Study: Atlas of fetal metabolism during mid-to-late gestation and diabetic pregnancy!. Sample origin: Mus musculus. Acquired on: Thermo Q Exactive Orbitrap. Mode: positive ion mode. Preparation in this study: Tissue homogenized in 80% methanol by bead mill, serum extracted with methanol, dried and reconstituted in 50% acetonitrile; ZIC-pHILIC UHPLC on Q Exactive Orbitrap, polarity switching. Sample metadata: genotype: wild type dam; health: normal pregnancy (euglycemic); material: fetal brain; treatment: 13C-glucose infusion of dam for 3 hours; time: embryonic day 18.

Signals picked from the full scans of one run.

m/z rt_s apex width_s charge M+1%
212.058 14 5.9e4 14 - -
212.077 18 1.5e4 71 - -
319.165 24 4.8e3 64 - -
298.272 24 4.2e3 13 - -
227.163 28 5.4e3 64 - -
223.168 28 4.9e3 24 - -
212.116 31 1.1e4 44 - -
171.119 31 7.8e3 20 - -
119.085 31 4.7e3 64 - -
424.361 35 5.7e3 20 - -
226.121 35 4.4e3 17 - -
137.983 35 4.3e3 41 - -
294.132 35 3.7e3 17 - -
258.151 38 5.5e3 64 - -
155.069 38 4.6e3 27 - -
135.080 38 4.4e3 27 - -
196.117 41 5.1e3 44 - -
239.127 41 4.8e3 37 - -
78.956 45 4.1e3 21 - -
212.011 48 3.6e4 14 - -
152.070 48 4.8e3 51 - -
212.127 51 6.0e4 84 - -
234.114 51 5.8e3 64 - -
232.039 51 4.7e3 34 - -
143.070 51 4.6e3 27 - -
433.039 51 4.4e3 20 - -
292.034 55 5.3e3 61 - -
468.386 55 4.7e3 21 - -
116.107 55 4.5e3 34 - -
257.098 58 5.7e3 64 - -
383.202 58 4.6e3 31 - -
135.116 65 6.4e3 41 - -
247.225 65 5.0e3 17 - -
212.104 69 4.8e4 58 - -
171.105 69 6.7e3 34 - -
199.096 69 5.6e3 61 - -
645.123 69 5.1e3 37 - -
211.847 69 5.0e3 24 - -
298.272 69 4.3e3 27 - -
232.189 69 4.3e3 24 - -
229.125 72 5.3e3 34 - -
194.128 72 4.5e3 30 - -
141.065 75 4.8e3 20 - -
104.067 75 4.8e3 68 - -
89.618 88 1.7e5 21 - -
885.542 88 1.5e5 21 - -
296.293 91 1.9e5 30 - -
84.396 91 1.6e5 27 - -
81.618 91 1.4e5 24 - -
720.549 91 1.4e5 12 - -
72.044 94 2.0e5 21 - -
370.275 94 2.0e5 21 - -
568.580 94 2.0e5 24 - -
424.361 94 1.8e5 24 - -
70.820 94 1.7e5 33 - -
485.288 94 1.6e5 15 - -
854.566 94 1.5e5 15 - -
540.444 94 1.4e5 21 - -
135.116 94 1.2e5 30 - -
468.189 94 1.2e5 21 - -
718.570 97 2.0e5 21 - -
306.298 97 2.0e5 24 - -
224.200 97 1.8e5 21 - -
496.418 97 1.7e5 30 - -
729.586 97 1.6e5 30 - -
344.260 97 1.3e5 18 - -
236.112 100 2.0e5 18 - -
210.184 100 1.7e5 24 - -
336.309 100 1.6e5 15 - -
332.147 100 1.5e5 24 - -
380.335 100 1.4e5 24 - -
300.288 103 2.0e5 33 - -
544.337 103 1.9e5 18 - -
292.225 103 1.7e5 21 - -
196.169 103 1.4e5 36 - -
107.070 106 2.0e5 18 - -
436.194 106 1.8e5 18 - -
207.158 106 1.7e5 18 - -
198.148 106 1.7e5 21 - -
563.185 106 1.6e5 18 - -
262.200 106 1.5e5 18 - -
520.336 106 1.4e5 15 - -
579.542 106 1.4e5 15 - -
314.145 106 1.3e5 142 - -
283.215 106 1.3e5 24 - -
245.185 109 2.0e5 12 - -
480.306 109 1.8e5 21 - -
225.147 109 1.7e5 15 - -
432.278 109 1.7e5 12 - -
266.204 109 1.6e5 12 - -
272.257 109 1.6e5 15 - -
400.242 109 1.5e5 169 - -
240.231 109 1.3e5 36 - -
330.262 109 1.3e5 30 - -
183.101 109 8.4e4 24 - -
280.135 112 2.0e5 15 - -
149.117 112 1.8e5 9 - -
118.065 112 1.2e5 30 - -
199.143 112 1.2e5 12 - -
274.273 112 1.2e5 12 - -
526.428 115 9.1e4 21 - -
726.502 115 7.2e4 18 - -
230.139 118 2.0e5 27 - -
246.241 118 1.4e5 12 - -
221.169 118 1.2e5 15 - -
176.127 118 1.1e5 9 - -
218.138 118 1.0e5 12 - -
257.148 118 8.7e4 159 - -
121.101 118 6.6e4 19 - -
313.328 118 6.5e4 15 - -
216.158 121 1.6e5 12 - -
217.106 121 1.5e5 12 - -
117.091 121 1.4e5 15 - -
158.117 121 1.3e5 34 - -
228.122 121 1.1e5 9 - -
125.096 121 1.1e5 18 - -
189.112 121 9.8e4 19 - -
200.144 121 9.0e4 16 - -
330.168 121 7.7e4 38 - -
327.335 124 2.0e5 54 - -
172.115 124 1.9e5 44 - -
112.087 124 8.1e4 73 - -
376.340 124 7.1e4 19 - -
383.325 127 1.8e5 22 - -
194.117 127 1.6e5 91 - -
282.408 127 1.0e5 19 - -
381.295 127 8.3e4 22 - -
146.117 127 6.1e4 19 - -
164.066 127 5.4e4 144 - -
206.138 127 4.4e4 25 - -
172.096 130 5.2e4 131 - -
280.161 130 3.4e4 29 - -
203.127 130 3.2e4 29 - -
189.131 130 3.2e4 48 - -
194.075 130 2.6e4 32 - -
282.400 133 1.7e5 16 - -
168.122 133 1.4e5 26 - -
125.070 133 1.1e5 31 - -
174.021 133 9.4e4 42 - -
222.051 133 8.2e4 22 - -
101.071 133 6.0e4 32 - -
202.052 133 4.4e4 19 - -
135.066 133 2.7e4 157 - -
208.153 137 1.1e5 35 - -
144.065 137 1.0e5 61 - -
190.049 137 9.4e4 54 - -
180.065 137 5.2e4 42 - -
212.012 137 4.0e4 29 - -
134.081 137 3.2e4 48 - -
277.117 137 2.6e4 42 - -
200.127 137 2.0e4 67 - -
169.121 140 3.4e4 90 - -
212.177 140 3.1e4 16 - -
225.109 140 2.3e4 29 - -
150.075 140 2.3e4 26 - -
86.060 143 9.5e4 48 - -
136.061 143 8.6e4 45 - -
509.182 143 6.6e4 38 1 28
579.365 143 6.0e4 19 - -
256.058 143 5.1e4 89 - -
128.953 143 3.4e4 80 - -
216.066 143 2.8e4 83 - -
251.053 143 2.2e4 71 - -
187.096 143 1.9e4 42 - -
234.132 146 1.1e5 71 - -
247.172 146 3.5e4 48 - -
179.063 146 3.3e4 233 - -
206.084 146 2.8e4 45 - -
430.387 146 2.3e4 45 - -
193.071 146 2.1e4 35 - -
402.069 146 2.0e4 19 - -
177.031 146 1.9e4 26 - -
127.050 149 5.6e4 32 - -
476.165 149 5.4e4 32 - -
142.086 149 4.3e4 176 - -
265.078 149 3.6e4 29 - -
155.081 149 3.2e4 38 - -
212.135 149 2.4e4 39 - -
332.329 149 1.9e4 45 - -
146.980 152 1.6e5 41 - -
150.058 152 9.9e4 35 - -
176.037 152 9.7e4 42 - -
445.163 152 9.2e4 67 1 18
123.040 152 7.9e4 29 - -
161.091 152 4.6e4 48 - -
123.071 152 4.4e4 29 - -
146.059 152 2.3e4 32 - -
212.113 152 2.3e4 26 - -
199.107 152 1.9e4 38 - -
215.163 152 1.8e4 138 - -
166.974 152 1.5e4 67 - -
287.060 152 1.4e4 23 - -
136.039 152 1.4e4 23 - -
129.065 152 1.4e4 41 - -
160.096 156 1.2e5 60 - -
154.049 156 6.6e4 29 - -
102.055 156 5.4e4 32 - -
124.052 156 4.0e4 23 - -
243.096 156 3.6e4 35 - -
175.047 156 2.4e4 29 - -
